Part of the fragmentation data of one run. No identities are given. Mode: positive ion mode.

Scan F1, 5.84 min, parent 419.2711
Peak m/z | I
--- | ---
118.092 | 19
155.099 | 21
199.088 | 17
214.119 | 16
231.907 | 22
253.148 | 16
259.148 | 18
277.092 | 21
291.227 | 16
293.125 | 17
306.674 | 18
316.870 | 17
375.030 | 20
379.041 | 17
387.683 | 21
392.233 | 20
398.218 | 16
401.182 | 28
416.242 | 20
416.328 | 17
416.741 | 46
417.260 | 100

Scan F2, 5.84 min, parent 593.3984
Peak m/z | I
--- | ---
165.101 | 52
177.114 | 64
238.096 | 55
243.028 | 54
291.233 | 55
295.145 | 56
371.161 | 83
375.188 | 52
419.245 | 57
441.276 | 76
441.828 | 55
445.840 | 59
529.303 | 63
538.293 | 58
545.282 | 60
551.825 | 81
552.326 | 51
560.320 | 55
571.303 | 57
572.147 | 73
584.365 | 100
591.325 | 66

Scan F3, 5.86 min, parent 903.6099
Peak m/z | I
--- | ---
107.967 | 58
140.143 | 61
226.949 | 80
248.208 | 83
287.153 | 68
288.922 | 65
347.175 | 68
371.159 | 100
574.758 | 61
578.155 | 58
620.799 | 58
641.344 | 71
719.327 | 58
807.225 | 67
836.984 | 65
842.675 | 70
854.338 | 61
862.313 | 61
867.545 | 59
895.073 | 64
899.604 | 74
901.382 | 76

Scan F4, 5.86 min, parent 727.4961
Peak m/z | I
--- | ---
156.079 | 22
259.116 | 24
291.230 | 20
332.172 | 21
350.143 | 20
373.164 | 19
463.252 | 29
521.864 | 24
546.133 | 20
551.331 | 24
552.334 | 42
555.225 | 18
567.293 | 20
607.239 | 19
641.341 | 32
669.401 | 25
674.339 | 23
717.253 | 20
725.280 | 36
725.447 | 100
725.585 | 21
725.910 | 35

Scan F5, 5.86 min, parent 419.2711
Peak m/z | I
--- | ---
165.091 | 57
166.084 | 32
177.112 | 32
209.114 | 29
262.100 | 51
305.118 | 38
307.664 | 36
321.128 | 30
345.952 | 30
349.366 | 30
355.343 | 31
357.720 | 31
359.261 | 33
363.192 | 30
375.200 | 53
376.199 | 37
383.139 | 31
398.735 | 32
408.773 | 43
416.244 | 100
416.743 | 39
417.261 | 85

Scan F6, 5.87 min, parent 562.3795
Peak m/z | I
--- | ---
191.106 | 10
209.117 | 12
233.069 | 13
251.079 | 12
276.153 | 10
397.988 | 11
450.189 | 11
495.253 | 11
499.281 | 13
499.778 | 26
529.315 | 100
529.816 | 46
530.323 | 13
530.817 | 23
537.294 | 14
537.439 | 11
537.799 | 19
559.313 | 37
559.827 | 18
560.330 | 18
560.379 | 18
560.413 | 11

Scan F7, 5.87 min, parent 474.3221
Peak m/z | I
--- | ---
133.086 | 29
177.112 | 20
210.116 | 36
232.128 | 59
247.205 | 50
262.152 | 21
273.220 | 22
291.232 | 24
292.230 | 22
351.175 | 24
403.198 | 20
411.249 | 42
435.131 | 20
441.263 | 100
441.760 | 72
449.231 | 23
449.261 | 31
451.144 | 32
451.234 | 28
459.280 | 25
471.761 | 36
472.767 | 29

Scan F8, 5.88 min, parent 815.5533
Peak m/z | I
--- | ---
133.089 | 51
246.112 | 65
271.146 | 48
373.179 | 58
463.246 | 52
557.238 | 61
568.161 | 56
588.928 | 68
636.129 | 52
705.077 | 54
731.068 | 75
735.309 | 59
758.119 | 56
763.437 | 53
772.039 | 49
798.941 | 53
799.493 | 55
811.554 | 100
812.568 | 62
812.892 | 49
813.475 | 83
813.760 | 64

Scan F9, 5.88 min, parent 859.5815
Peak m/z | I
--- | ---
164.118 | 38
248.214 | 40
289.081 | 47
371.160 | 64
371.988 | 35
507.294 | 40
508.289 | 41
551.335 | 50
551.835 | 39
611.326 | 42
750.353 | 33
772.492 | 74
795.116 | 40
795.368 | 39
813.288 | 44
843.209 | 36
843.554 | 38
851.310 | 36
854.588 | 34
855.592 | 100
856.566 | 43
857.532 | 59

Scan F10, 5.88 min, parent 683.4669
Peak m/z | I
--- | ---
171.065 | 17
183.096 | 17
185.108 | 18
199.097 | 23
347.160 | 18
371.155 | 35
372.167 | 24
398.878 | 19
507.302 | 90
507.801 | 58
508.301 | 26
508.796 | 21
517.564 | 19
518.298 | 18
568.887 | 17
603.523 | 19
623.763 | 19
632.320 | 21
659.093 | 18
670.673 | 17
680.449 | 24
681.418 | 100

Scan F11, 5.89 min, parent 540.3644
Peak m/z | I
--- | ---
133.082 | 15
143.067 | 10
166.090 | 13
239.148 | 13
247.200 | 14
291.231 | 14
335.259 | 10
371.159 | 11
399.253 | 15
451.227 | 12
477.270 | 18
477.763 | 19
507.301 | 100
507.806 | 56
508.296 | 15
508.315 | 13
515.283 | 49
515.786 | 25
516.289 | 15
537.338 | 81
537.810 | 25
538.345 | 55

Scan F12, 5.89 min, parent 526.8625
Peak m/z | I
--- | ---
133.085 | 61
177.110 | 39
177.130 | 34
199.126 | 29
210.116 | 43
254.140 | 42
261.209 | 33
265.168 | 47
291.235 | 31
291.288 | 30
353.194 | 30
377.240 | 41
455.255 | 100
455.773 | 48
463.248 | 42
466.238 | 50
518.323 | 85
518.828 | 62
519.339 | 42
521.962 | 29
524.067 | 36
525.280 | 40

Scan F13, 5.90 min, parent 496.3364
Peak m/z | I
--- | ---
133.086 | 35
188.100 | 40
199.127 | 22
210.113 | 48
221.138 | 22
232.131 | 20
254.142 | 26
291.228 | 27
311.700 | 28
333.715 | 26
401.162 | 24
407.201 | 28
433.242 | 57
433.742 | 19
451.232 | 23
463.277 | 100
463.773 | 35
464.274 | 26
471.257 | 27
493.312 | 68
493.777 | 41
494.318 | 70

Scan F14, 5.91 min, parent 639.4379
Peak m/z | I
--- | ---
121.071 | 15
141.058 | 17
171.065 | 17
183.104 | 14
199.096 | 16
230.105 | 14
243.118 | 15
301.164 | 15
306.165 | 16
371.159 | 35
375.195 | 24
442.192 | 14
463.279 | 50
463.778 | 15
513.288 | 16
553.287 | 37
554.306 | 27
566.218 | 21
576.649 | 16
582.551 | 16
586.800 | 14
637.395 | 100

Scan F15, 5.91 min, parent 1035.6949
Peak m/z | I
--- | ---
243.938 | 96
371.175 | 53
372.163 | 60
381.020 | 80
385.175 | 69
388.855 | 71
529.337 | 76
559.721 | 82
608.903 | 65
674.120 | 76
719.326 | 64
720.326 | 93
861.577 | 67
875.947 | 65
909.376 | 64
956.587 | 73
963.555 | 69
1010.318 | 73
1031.679 | 100

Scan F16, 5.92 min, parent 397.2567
Peak m/z | I
--- | ---
71.929 | 23
100.990 | 35
121.067 | 25
125.038 | 37
145.023 | 21
177.112 | 23
209.123 | 22
222.143 | 23
241.931 | 24
253.139 | 42
277.106 | 36
285.177 | 23
288.142 | 27
306.117 | 22
318.885 | 25
320.900 | 27
373.214 | 25
384.867 | 27
387.236 | 33
394.238 | 100
394.731 | 34
395.233 | 55

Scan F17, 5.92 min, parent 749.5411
Peak m/z | I
--- | ---
133.086 | 41
165.092 | 49
175.104 | 52
177.113 | 93
207.134 | 30
221.139 | 47
247.205 | 100
291.235 | 54
309.195 | 29
317.246 | 30
323.191 | 39
335.260 | 54
353.211 | 41
371.165 | 37
423.311 | 38
529.367 | 47
529.813 | 30
573.354 | 35
705.466 | 36
706.491 | 48
713.317 | 35
731.321 | 35

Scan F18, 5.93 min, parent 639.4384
Peak m/z | I
--- | ---
131.081 | 9
199.088 | 10
213.107 | 12
215.083 | 9
243.118 | 26
258.140 | 17
259.106 | 9
273.132 | 9
288.932 | 9
291.189 | 10
327.218 | 11
371.158 | 16
463.278 | 39
463.769 | 14
464.275 | 24
464.783 | 10
547.119 | 11
547.235 | 9
586.288 | 13
595.343 | 10
617.788 | 9
637.388 | 100

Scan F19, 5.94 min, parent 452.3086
Peak m/z | I
--- | ---
121.064 | 24
133.087 | 36
165.092 | 33
177.113 | 43
188.104 | 29
209.119 | 48
221.141 | 29
232.133 | 40
247.206 | 50
276.162 | 37
291.231 | 48
333.214 | 24
371.166 | 35
386.731 | 29
389.714 | 37
419.251 | 78
427.234 | 43
430.195 | 21
449.245 | 23
449.288 | 100
450.236 | 28
450.292 | 61

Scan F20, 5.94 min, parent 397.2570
Peak m/z | I
--- | ---
133.084 | 19
142.062 | 20
145.834 | 18
156.069 | 16
160.054 | 19
183.072 | 19
190.131 | 17
195.077 | 17
219.124 | 17
221.140 | 24
243.152 | 17
263.106 | 17
271.148 | 17
287.149 | 17
291.239 | 19
313.038 | 17
357.156 | 18
372.222 | 17
375.199 | 17
387.228 | 18
394.229 | 43
394.730 | 100

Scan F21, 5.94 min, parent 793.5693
Peak m/z | I
--- | ---
133.086 | 41
135.080 | 21
171.086 | 20
175.096 | 25
219.126 | 27
221.136 | 31
247.206 | 100
261.229 | 22
265.159 | 34
273.217 | 21
291.231 | 48
309.184 | 37
335.261 | 21
336.253 | 47
355.244 | 33
397.245 | 21
485.289 | 38
599.422 | 38
713.315 | 22
727.464 | 57
728.462 | 33
731.335 | 23

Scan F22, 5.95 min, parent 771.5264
Peak m/z | I
--- | ---
768.539 | 100

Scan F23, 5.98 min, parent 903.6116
Peak m/z | I
--- | ---
899.615 | 100
900.605 | 50

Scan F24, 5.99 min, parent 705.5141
Peak m/z | I
--- | ---
85.876 | 29
107.049 | 30
133.086 | 100
135.084 | 31
147.084 | 29
161.096 | 45
165.089 | 43
177.113 | 99
235.138 | 33
247.205 | 100
291.232 | 89
309.189 | 48
310.190 | 39
353.217 | 44
423.314 | 37
425.336 | 32
507.141 | 34
529.309 | 44
580.334 | 33
639.409 | 58
640.416 | 36
661.450 | 51

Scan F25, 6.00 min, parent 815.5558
Peak m/z | I
--- | ---
811.557 | 100

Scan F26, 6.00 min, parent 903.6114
Peak m/z | I
--- | ---
771.526 | 51
899.604 | 100
900.608 | 75
901.620 | 72

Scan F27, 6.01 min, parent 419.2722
Peak m/z | I
--- | ---
102.068 | 14
119.087 | 8
121.065 | 21
133.088 | 13
155.102 | 10
165.092 | 29
177.112 | 38
183.112 | 13
199.095 | 9
199.125 | 12
209.116 | 15
221.135 | 20
228.131 | 8
247.204 | 15
291.233 | 13
298.175 | 8
327.200 | 8
345.697 | 8
416.243 | 100
416.745 | 71
417.250 | 33
417.389 | 8

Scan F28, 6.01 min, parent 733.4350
Peak m/z | I
--- | ---
133.093 | 5
165.096 | 5
170.080 | 4
200.106 | 5
246.112 | 5
255.153 | 6
383.155 | 4
401.178 | 4
402.215 | 6
441.268 | 4
463.263 | 5
465.248 | 4
551.372 | 5
583.041 | 4
670.307 | 5
703.358 | 4
715.426 | 5
729.468 | 100
730.470 | 46
731.471 | 17

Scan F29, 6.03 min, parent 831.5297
Peak m/z | I
--- | ---
106.952 | 53
133.085 | 100
175.099 | 42
227.960 | 43
233.066 | 55
247.203 | 43
265.164 | 45
288.915 | 45
297.172 | 42
317.244 | 50
401.193 | 59
425.320 | 57
471.263 | 58
485.302 | 43
631.078 | 43
716.798 | 44
763.089 | 45
773.176 | 55
788.467 | 83
799.030 | 56
815.507 | 46
829.492 | 50

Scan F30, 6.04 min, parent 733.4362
Peak m/z | I
--- | ---
145.047 | 4
385.175 | 4
669.410 | 4
729.465 | 100
730.466 | 50
731.469 | 16

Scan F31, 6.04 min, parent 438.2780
Peak m/z | I
--- | ---
121.065 | 34
133.087 | 40
145.054 | 29
167.067 | 57
177.111 | 38
188.099 | 41
199.129 | 25
205.088 | 26
243.116 | 34
259.112 | 28
262.126 | 28
276.117 | 35
293.148 | 26
297.169 | 25
367.200 | 81
371.162 | 100
372.162 | 51
378.223 | 25
391.952 | 28
395.692 | 25
416.243 | 36
430.271 | 39

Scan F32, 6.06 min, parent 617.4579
Peak m/z | I
--- | ---
121.066 | 31
133.085 | 82
147.082 | 29
165.090 | 35
177.111 | 74
193.119 | 41
221.137 | 47
247.201 | 100
271.151 | 34
291.230 | 72
292.236 | 39
317.245 | 31
335.256 | 65
353.205 | 31
379.283 | 37
403.225 | 43
441.265 | 50
447.260 | 30
491.287 | 88
530.371 | 37
603.420 | 33
614.369 | 36

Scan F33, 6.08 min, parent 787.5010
Peak m/z | I
--- | ---
203.163 | 42
221.140 | 37
233.062 | 56
317.234 | 38
333.246 | 41
335.263 | 58
347.148 | 36
365.146 | 40
371.163 | 48
416.275 | 42
437.796 | 36
439.267 | 43
573.084 | 39
588.632 | 38
617.861 | 40
685.653 | 41
699.391 | 40
732.800 | 40
739.977 | 37
743.418 | 100
744.431 | 68
745.427 | 49

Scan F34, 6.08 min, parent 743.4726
Peak m/z | I
--- | ---
177.109 | 38
247.202 | 86
251.125 | 36
271.139 | 45
291.229 | 69
299.244 | 47
338.237 | 42
347.129 | 46
394.231 | 72
394.724 | 38
395.229 | 38
397.233 | 46
399.209 | 40
405.850 | 44
413.790 | 35
435.189 | 36
467.323 | 35
537.678 | 38
699.403 | 70
700.392 | 100
700.784 | 43
741.921 | 36

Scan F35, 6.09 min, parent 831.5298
Peak m/z | I
--- | ---
178.130 | 27
217.079 | 28
226.951 | 34
245.148 | 31
295.107 | 34
365.169 | 29
375.157 | 29
378.909 | 31
400.902 | 29
409.180 | 29
411.195 | 26
433.062 | 31
443.238 | 37
479.306 | 29
661.822 | 30
733.312 | 31
785.765 | 31
787.450 | 100
788.455 | 73
789.434 | 31
792.434 | 31
828.514 | 36

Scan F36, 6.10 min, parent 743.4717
Peak m/z | I
--- | ---
121.066 | 30
147.080 | 55
177.111 | 31
189.039 | 30
221.150 | 55
277.102 | 29
291.232 | 36
343.211 | 30
350.121 | 30
377.276 | 28
394.226 | 62
460.880 | 28
500.227 | 36
511.884 | 29
519.058 | 30
597.554 | 34
602.746 | 29
623.354 | 33
647.420 | 29
651.187 | 28
699.407 | 100
739.449 | 31

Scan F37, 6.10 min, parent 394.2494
Peak m/z | I
--- | ---
91.054 | 28
127.151 | 26
133.086 | 26
145.025 | 26
146.094 | 24
174.078 | 46
177.109 | 48
204.094 | 25
227.111 | 27
233.068 | 79
234.075 | 30
253.167 | 27
262.126 | 25
263.116 | 25
265.168 | 34
271.147 | 56
284.135 | 26
321.122 | 93
351.205 | 37
372.216 | 100
372.719 | 40
373.217 | 27

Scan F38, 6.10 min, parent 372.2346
Peak m/z | I
--- | ---
133.088 | 39
140.060 | 28
143.050 | 28
145.050 | 28
152.058 | 52
153.066 | 27
161.063 | 27
189.043 | 100
205.087 | 38
218.097 | 45
227.098 | 27
233.069 | 80
234.072 | 30
240.110 | 40
259.088 | 32
262.125 | 48
277.093 | 59
321.122 | 33
329.662 | 30
350.199 | 57
350.704 | 39
365.134 | 31

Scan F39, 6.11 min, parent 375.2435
Peak m/z | I
--- | ---
124.047 | 7
133.084 | 11
161.061 | 8
165.091 | 7
183.074 | 7
189.044 | 12
210.099 | 6
262.123 | 11
277.092 | 7
278.070 | 7
278.099 | 6
319.389 | 8
321.167 | 6
326.700 | 6
363.433 | 7
365.230 | 6
372.216 | 74
372.718 | 100
372.825 | 7
373.165 | 6
373.220 | 50
373.716 | 15

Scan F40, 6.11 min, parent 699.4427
Peak m/z | I
--- | ---
127.147 | 46
131.067 | 52
173.133 | 49
247.208 | 76
335.255 | 46
370.979 | 71
371.018 | 49
372.162 | 79
372.217 | 86
372.722 | 52
374.164 | 50
394.229 | 84
415.184 | 49
455.135 | 49
508.132 | 50
544.139 | 49
655.366 | 100
674.548 | 50
683.428 | 47
696.356 | 49
696.413 | 94
696.432 | 91

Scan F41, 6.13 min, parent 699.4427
Peak m/z | I
--- | ---
263.068 | 17
277.097 | 19
291.236 | 18
306.113 | 18
350.201 | 34
371.161 | 100
372.215 | 25
373.153 | 27
373.714 | 17
394.740 | 17
402.946 | 21
438.259 | 17
439.014 | 19
479.211 | 17
562.162 | 19
567.317 | 19
579.342 | 23
584.970 | 19
642.796 | 18
655.370 | 36
695.422 | 24
696.436 | 31

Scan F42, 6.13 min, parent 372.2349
Peak m/z | I
--- | ---
145.015 | 58
145.049 | 26
146.053 | 24
174.071 | 23
189.044 | 47
190.051 | 24
205.097 | 27
218.103 | 45
227.100 | 46
233.070 | 40
234.070 | 32
251.081 | 33
262.155 | 24
278.101 | 50
303.105 | 24
321.123 | 80
328.068 | 28
329.869 | 24
334.166 | 27
350.207 | 100
350.702 | 31
351.142 | 24

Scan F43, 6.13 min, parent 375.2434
Peak m/z | I
--- | ---
62.006 | 8
121.063 | 10
144.059 | 8
146.065 | 9
163.024 | 11
166.069 | 7
170.093 | 7
189.041 | 10
207.056 | 7
212.057 | 7
233.072 | 8
271.155 | 7
277.096 | 9
310.155 | 8
331.175 | 10
344.758 | 10
350.704 | 13
372.218 | 57
372.717 | 100
373.177 | 14
373.217 | 48
373.719 | 14

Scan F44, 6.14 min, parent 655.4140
Peak m/z | I
--- | ---
158.027 | 41
190.916 | 50
203.024 | 44
265.170 | 63
279.154 | 41
328.185 | 48
350.202 | 100
350.702 | 42
371.166 | 77
385.181 | 44
416.735 | 46
429.134 | 41
479.690 | 55
557.797 | 40
579.232 | 44
611.348 | 79
612.335 | 52
615.239 | 41
629.916 | 41
638.213 | 46
639.440 | 47
652.692 | 41

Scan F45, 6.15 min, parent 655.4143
Peak m/z | I
--- | ---
131.074 | 20
133.089 | 19
284.170 | 19
291.230 | 33
328.197 | 22
328.714 | 20
332.909 | 21
350.203 | 100
351.205 | 48
371.168 | 20
372.206 | 20
381.276 | 22
385.179 | 19
394.728 | 20
441.255 | 21
478.136 | 26
523.366 | 23
535.303 | 34
611.341 | 37
631.840 | 21
652.415 | 30
652.479 | 23

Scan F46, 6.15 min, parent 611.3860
Peak m/z | I
--- | ---
140.091 | 53
165.165 | 56
207.065 | 51
234.067 | 43
280.212 | 40
306.684 | 62
328.198 | 66
328.689 | 53
350.202 | 100
351.179 | 42
351.720 | 47
371.165 | 42
388.153 | 52
397.234 | 56
480.689 | 47
514.125 | 48
531.716 | 42
548.204 | 56
568.314 | 49
586.316 | 42
607.378 | 73
608.385 | 66

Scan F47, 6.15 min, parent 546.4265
Peak m/z | I
--- | ---
99.913 | 11
121.067 | 11
133.085 | 14
199.094 | 11
204.103 | 12
209.114 | 10
215.085 | 15
247.205 | 24
265.157 | 13
287.142 | 10
291.231 | 19
309.195 | 16
317.248 | 11
335.262 | 26
403.232 | 25
404.234 | 14
425.215 | 12
465.249 | 15
529.375 | 100
530.379 | 28
531.381 | 32
538.658 | 11

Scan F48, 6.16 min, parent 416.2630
Peak m/z | I
--- | ---
85.953 | 54
111.074 | 52
133.084 | 99
141.056 | 62
148.085 | 48
174.079 | 52
188.101 | 66
189.038 | 73
198.090 | 62
243.149 | 55
247.201 | 90
248.124 | 55
251.082 | 50
259.126 | 52
271.123 | 52
271.160 | 100
293.135 | 50
345.338 | 56
359.209 | 51
373.183 | 54
394.216 | 60
413.884 | 64

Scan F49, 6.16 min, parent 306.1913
Peak m/z | I
--- | ---
140.046 | 31
143.074 | 54
145.064 | 34
172.097 | 42
173.052 | 44
174.077 | 41
182.061 | 38
189.040 | 36
201.121 | 29
205.045 | 29
207.056 | 31
215.059 | 29
220.931 | 39
231.901 | 29
233.064 | 100
259.969 | 37
263.930 | 40
269.105 | 29
277.096 | 39
278.104 | 31
297.046 | 30
304.194 | 29

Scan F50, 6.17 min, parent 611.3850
Peak m/z | I
--- | ---
107.084 | 28
181.090 | 35
189.054 | 40
245.186 | 26
247.206 | 39
299.073 | 31
319.315 | 32
328.189 | 100
328.693 | 34
329.190 | 26
337.232 | 42
350.203 | 38
350.710 | 33
390.297 | 27
406.256 | 36
441.261 | 36
444.870 | 29
480.152 | 30
515.565 | 29
567.315 | 45
608.412 | 32
609.387 | 34

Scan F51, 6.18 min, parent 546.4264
Peak m/z | I
--- | ---
121.066 | 21
135.112 | 15
155.069 | 16
163.110 | 17
171.063 | 20
177.109 | 13
202.175 | 11
209.114 | 14
215.085 | 17
247.203 | 13
254.140 | 11
271.157 | 12
291.230 | 21
335.253 | 21
379.285 | 11
403.231 | 30
441.324 | 16
465.250 | 24
479.281 | 17
529.369 | 100
530.377 | 33
531.382 | 13

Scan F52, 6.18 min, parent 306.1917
Peak m/z | I
--- | ---
85.120 | 60
124.045 | 62
131.055 | 75
132.063 | 97
145.017 | 60
163.021 | 60
168.060 | 65
170.060 | 69
174.074 | 66
194.932 | 82
196.082 | 66
207.065 | 65
225.049 | 76
233.075 | 65
234.074 | 63
251.077 | 68
259.084 | 69
261.103 | 79
270.072 | 75
277.094 | 100
277.156 | 81
283.087 | 65

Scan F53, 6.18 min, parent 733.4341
Peak m/z | I
--- | ---
729.465 | 100
729.549 | 6
730.470 | 51
731.467 | 15

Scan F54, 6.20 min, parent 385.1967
Peak m/z | I
--- | ---
117.074 | 78
133.068 | 68
146.843 | 59
165.088 | 71
168.995 | 53
174.069 | 63
175.100 | 88
189.043 | 60
199.075 | 69
204.098 | 60
233.076 | 53
237.931 | 54
238.874 | 68
259.136 | 54
278.928 | 53
305.000 | 57
335.696 | 96
341.217 | 100
353.720 | 68
360.236 | 53
361.192 | 68
363.309 | 68

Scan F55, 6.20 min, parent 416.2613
Peak m/z | I
--- | ---
85.033 | 76
138.043 | 78
142.060 | 59
159.117 | 61
165.091 | 61
183.072 | 62
196.084 | 71
218.105 | 78
221.141 | 66
247.222 | 70
260.123 | 74
284.143 | 63
287.022 | 61
306.190 | 63
307.148 | 61
345.191 | 99
345.697 | 62
394.226 | 100
399.173 | 84
412.877 | 62
413.743 | 66
413.889 | 84

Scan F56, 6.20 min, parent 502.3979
Peak m/z | I
--- | ---
127.036 | 15
142.058 | 20
191.016 | 16
232.132 | 17
243.119 | 33
276.160 | 15
284.167 | 17
359.205 | 51
379.161 | 24
397.168 | 25
398.171 | 22
415.182 | 35
420.189 | 22
433.198 | 29
434.197 | 26
438.207 | 25
441.285 | 18
456.212 | 43
484.243 | 17
485.347 | 100
486.350 | 69
487.351 | 20

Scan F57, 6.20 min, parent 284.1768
Peak m/z | I
--- | ---
116.030 | 67
130.047 | 89
139.052 | 80
142.998 | 71
145.018 | 64
147.082 | 89
189.040 | 80
189.167 | 89
207.054 | 89
215.067 | 85
223.929 | 87
233.068 | 96
248.243 | 76
251.082 | 56
259.139 | 89
266.176 | 100
273.090 | 67
277.092 | 82

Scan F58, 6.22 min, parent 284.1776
Peak m/z | I
--- | ---
107.078 | 85
124.034 | 100
135.077 | 57
139.045 | 91
145.018 | 60
146.019 | 61
151.029 | 75
152.061 | 91
154.055 | 79
159.034 | 64
160.059 | 58
161.062 | 69
174.070 | 66
189.044 | 96
198.014 | 96
205.045 | 63
216.069 | 58
251.083 | 67
259.091 | 70
259.145 | 61
265.073 | 60
277.092 | 75

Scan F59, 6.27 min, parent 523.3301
Peak m/z | I
--- | ---
164.123 | 59
203.053 | 56
225.130 | 88
276.173 | 51
284.163 | 100
295.156 | 65
297.701 | 63
306.148 | 56
306.684 | 60
318.715 | 48
320.248 | 48
350.211 | 58
380.166 | 58
385.184 | 75
416.918 | 66
466.335 | 55
481.125 | 57
485.062 | 58
485.307 | 58
517.202 | 49
520.321 | 65
521.828 | 53

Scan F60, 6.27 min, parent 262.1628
Peak m/z | I
--- | ---
119.011 | 24
126.056 | 26
129.152 | 22
145.102 | 25
147.055 | 23
149.070 | 23
149.133 | 20
154.045 | 29
163.028 | 38
163.110 | 25
172.042 | 21
189.037 | 20
190.048 | 20
223.955 | 27
233.068 | 38
240.138 | 100
240.201 | 32
240.991 | 21
241.143 | 20
249.143 | 27
255.083 | 20
259.286 | 22

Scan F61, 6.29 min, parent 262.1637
Peak m/z | I
--- | ---
107.051 | 15
142.998 | 19
145.016 | 100
163.026 | 20
175.007 | 18
177.037 | 14
184.037 | 19
187.035 | 16
189.043 | 13
201.044 | 13
203.053 | 13
207.052 | 15
225.904 | 16
228.134 | 19
233.066 | 27
235.081 | 19
240.138 | 56
242.135 | 17
243.168 | 15
245.136 | 14
249.137 | 14
251.088 | 16

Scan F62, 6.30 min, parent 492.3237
Peak m/z | I
--- | ---
93.076 | 38
147.081 | 47
220.939 | 41
297.244 | 46
331.266 | 44
333.210 | 38
355.090 | 53
364.181 | 42
369.100 | 57
401.176 | 45
412.735 | 49
413.985 | 42
417.181 | 37
422.760 | 41
423.173 | 41
442.192 | 100
467.224 | 45
468.244 | 41
469.136 | 38
470.204 | 61
473.222 | 43
481.806 | 38

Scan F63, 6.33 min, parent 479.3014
Peak m/z | I
--- | ---
133.084 | 26
144.077 | 25
147.086 | 24
188.108 | 31
189.039 | 25
211.057 | 28
214.185 | 23
262.228 | 24
263.143 | 29
323.076 | 28
328.683 | 27
371.179 | 24
379.161 | 61
433.192 | 100
438.205 | 37
439.191 | 31
452.194 | 25
453.246 | 24
454.162 | 24
456.210 | 49
456.727 | 25
457.208 | 28

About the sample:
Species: Cyanobacteria
MS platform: maXis
Preparation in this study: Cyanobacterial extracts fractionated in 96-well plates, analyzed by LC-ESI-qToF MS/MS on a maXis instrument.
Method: LC-ESI-qToF MS/MS, maXis
Study: Cyanobacteria
